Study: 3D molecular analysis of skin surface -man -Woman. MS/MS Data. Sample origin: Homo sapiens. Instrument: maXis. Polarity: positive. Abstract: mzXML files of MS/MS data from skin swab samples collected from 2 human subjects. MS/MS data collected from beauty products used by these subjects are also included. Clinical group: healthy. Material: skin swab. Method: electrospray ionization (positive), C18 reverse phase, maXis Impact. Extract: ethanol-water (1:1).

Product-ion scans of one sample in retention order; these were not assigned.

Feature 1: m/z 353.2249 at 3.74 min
108.0598 , 22.3
141.0889 , 19.2
151.0143 , 24.6
199.0738 , 25.0
237.1534 , 22.8
249.1416 , 20.1
269.1503 , 20.5
333.2022 , 20.5
351.1797 , 100.0
351.2195 , 47.8

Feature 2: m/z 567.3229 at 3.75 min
89.0613 , 26.9
184.0739 , 26.9
255.0446 , 25.4
343.1020 , 52.3
361.1212 , 44.2
439.2210 , 29.4
467.1010 , 30.0
507.4827 , 25.9
565.3019 , 31.5
567.3246 , 100.0

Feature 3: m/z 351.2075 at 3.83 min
113.0591 , 88.2
137.0961 , 88.2
211.1298 , 100.0
231.1051 , 86.2
236.1032 , 88.2
244.1652 , 88.2
309.3153 , 94.1
326.2271 , 92.2
349.1304 , 88.2
349.6587 , 96.0

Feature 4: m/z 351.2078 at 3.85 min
152.0384 , 31.6
257.8972 , 31.6
276.0510 , 29.1
282.0388 , 28.5
289.0444 , 31.6
293.1321 , 32.3
294.1526 , 31.6
314.2071 , 32.3
349.1656 , 100.0
349.1974 , 49.4

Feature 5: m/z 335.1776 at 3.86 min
125.0273 , 73.9
138.1234 , 76.8
166.0512 , 75.4
221.0800 , 85.5
256.1072 , 92.8
257.1403 , 100.0
265.1035 , 66.7
269.3330 , 63.8
318.1744 , 69.5
333.1703 , 86.9

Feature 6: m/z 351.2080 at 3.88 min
174.0683 , 78.6
185.9608 , 73.7
235.0863 , 75.4
235.8524 , 73.7
268.1161 , 95.1
311.0750 , 88.5
311.9251 , 80.3
317.8480 , 90.2
349.1561 , 78.6
349.1959 , 100.0

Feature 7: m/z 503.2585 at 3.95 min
177.1224 , 50.5
274.1758 , 52.3
343.1517 , 89.0
439.2498 , 61.5
452.9708 , 51.4
477.2076 , 67.0
478.4171 , 67.9
484.1764 , 51.4
495.9366 , 100.0
501.6003 , 59.7

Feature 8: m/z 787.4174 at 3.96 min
204.0781 , 62.5
522.5820 , 65.9
535.1461 , 67.0
561.9623 , 71.6
607.7480 , 62.5
742.7756 , 63.6
776.4301 , 68.1
783.9324 , 68.1
784.9316 , 65.9
785.4379 , 100.0

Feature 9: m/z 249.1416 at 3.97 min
97.0621 , 89.1
121.0665 , 78.2
132.0855 , 86.9
135.0551 , 82.6
137.0913 , 86.9
161.0622 , 100.0
172.8937 , 84.8
191.1065 , 84.8
205.0715 , 97.8
247.1301 , 91.3

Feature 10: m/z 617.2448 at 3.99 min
163.0741 , 77.6
211.0545 , 76.1
351.1264 , 86.6
391.2161 , 82.1
450.7665 , 100.0
451.2780 , 76.1
469.1203 , 77.6
591.3104 , 83.6
594.6159 , 94.0
614.5579 , 76.1

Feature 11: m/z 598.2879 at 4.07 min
184.0726 , 100.0
283.1642 , 39.8
286.1787 , 31.2
371.0986 , 28.0
428.4054 , 28.5
433.2099 , 27.4
549.2816 , 29.6
550.2849 , 29.0
580.3321 , 31.2
595.3323 , 54.9

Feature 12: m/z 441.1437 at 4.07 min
107.0483 , 69.6
141.0959 , 92.4
143.0745 , 69.6
167.0725 , 70.9
193.1094 , 70.9
271.1458 , 79.8
271.2014 , 74.7
423.0503 , 69.6
439.2349 , 72.1
439.2752 , 100.0

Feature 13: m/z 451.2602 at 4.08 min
137.0611 , 81.1
194.9976 , 46.6
231.1051 , 44.0
291.8190 , 49.1
362.1999 , 47.4
395.2195 , 74.1
411.1608 , 44.8
426.1057 , 50.9
449.2039 , 46.6
449.2467 , 100.0

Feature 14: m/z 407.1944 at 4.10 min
159.9931 , 45.6
163.0690 , 43.5
189.0567 , 36.2
271.0801 , 42.8
277.1201 , 46.4
311.1135 , 37.0
349.1526 , 42.0
368.1482 , 35.5
405.1911 , 100.0
405.2262 , 54.4

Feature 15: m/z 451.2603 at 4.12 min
112.9977 , 36.9
191.1286 , 30.6
253.1060 , 30.0
255.0285 , 31.2
297.1162 , 30.6
300.1257 , 31.9
330.9569 , 35.0
349.1600 , 30.0
424.1397 , 35.0
449.2474 , 100.0

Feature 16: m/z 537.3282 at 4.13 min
101.0636 , 54.6
119.0537 , 53.7
339.1320 , 50.0
351.8765 , 66.7
440.6525 , 62.1
443.1881 , 50.0
534.2859 , 62.1
535.2043 , 61.1
535.3145 , 100.0
537.3222 , 82.4

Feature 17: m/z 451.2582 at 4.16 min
160.0888 , 24.8
165.0934 , 25.7
188.0811 , 23.3
191.0351 , 28.1
262.1272 , 23.8
263.1303 , 24.8
370.2249 , 25.2
393.2238 , 23.3
410.1363 , 31.9
449.2521 , 100.0

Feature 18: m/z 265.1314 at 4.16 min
167.0787 , 87.1
172.8415 , 75.8
173.0980 , 67.7
191.0818 , 95.1
191.1204 , 100.0
205.0973 , 95.1
209.1130 , 72.6
234.1187 , 75.8
241.0434 , 75.8
249.1886 , 70.9

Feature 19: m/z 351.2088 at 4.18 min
151.0656 , 33.1
218.9986 , 35.2
242.1788 , 35.2
244.0905 , 37.9
249.1100 , 32.4
249.1540 , 34.5
270.1143 , 37.9
273.1913 , 32.4
278.1051 , 39.3
349.2014 , 100.0

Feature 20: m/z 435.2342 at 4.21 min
141.1597 , 23.6
209.0640 , 22.4
209.0899 , 22.8
247.8769 , 25.3
319.2332 , 24.9
321.1635 , 34.6
433.1730 , 33.8
433.2225 , 57.0
433.2572 , 34.6
435.2337 , 100.0

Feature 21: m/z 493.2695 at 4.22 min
191.0378 , 40.5
194.0841 , 32.5
303.2092 , 34.4
354.2175 , 33.1
375.2316 , 32.5
391.2212 , 33.1
491.2216 , 32.5
491.2578 , 100.0
491.2953 , 52.1
493.2718 , 69.3

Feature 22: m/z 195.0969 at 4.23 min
125.9101 , 32.1
135.1166 , 33.9
179.0667 , 18.2
193.0934 , 35.2
195.1005 , 100.0

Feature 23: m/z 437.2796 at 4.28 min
181.0671 , 31.1
263.1561 , 32.9
293.1669 , 29.9
350.1463 , 34.2
383.2783 , 26.8
434.9929 , 35.4
435.1970 , 37.2
435.2420 , 55.5
435.2693 , 83.5
437.2852 , 100.0

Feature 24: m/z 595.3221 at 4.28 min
181.0466 , 81.1
191.0626 , 62.2
395.2194 , 63.2
413.2377 , 59.4
417.1552 , 91.5
417.1642 , 100.0
511.3141 , 59.4
583.7123 , 54.7
592.3200 , 59.4
593.3254 , 56.6

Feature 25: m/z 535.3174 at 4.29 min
125.1297 , 22.3
185.1257 , 20.3
207.0974 , 21.9
324.1668 , 23.1
409.1251 , 21.1
435.2171 , 21.1
517.4714 , 21.5
533.2838 , 29.5
533.6646 , 21.9
535.3188 , 100.0

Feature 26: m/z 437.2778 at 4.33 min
166.1010 , 54.6
167.1096 , 49.5
230.9660 , 52.6
235.1103 , 49.5
321.6561 , 62.9
373.1566 , 60.8
378.2373 , 52.6
399.1703 , 53.6
435.2321 , 48.4
435.2686 , 100.0

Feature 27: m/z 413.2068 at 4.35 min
107.0833 , 71.9
159.0278 , 100.0
167.0401 , 93.8
197.1155 , 75.0
241.1113 , 90.6
249.1696 , 82.8
271.0866 , 93.8
272.1724 , 81.3
349.9973 , 92.2
411.1041 , 89.1

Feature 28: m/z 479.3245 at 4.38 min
184.1196 , 19.9
209.0784 , 21.2
212.0271 , 20.8
220.1221 , 21.2
251.1579 , 100.0
252.1678 , 38.5
258.9594 , 23.0
267.1619 , 24.8
371.0946 , 21.7
423.1483 , 20.3

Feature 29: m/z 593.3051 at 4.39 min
167.0711 , 42.5
251.1655 , 60.9
352.1776 , 39.0
365.1369 , 100.0
366.1349 , 72.6
414.1687 , 41.8
460.4612 , 55.5
534.4833 , 38.4
591.2793 , 47.9
591.3175 , 67.8

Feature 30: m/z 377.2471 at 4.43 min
195.1004 , 44.5
217.1339 , 52.7
242.2118 , 100.0
249.9589 , 43.6
261.2161 , 41.8
290.1248 , 42.7
356.1757 , 58.2
357.1230 , 41.8
359.2493 , 54.5
375.2121 , 64.5
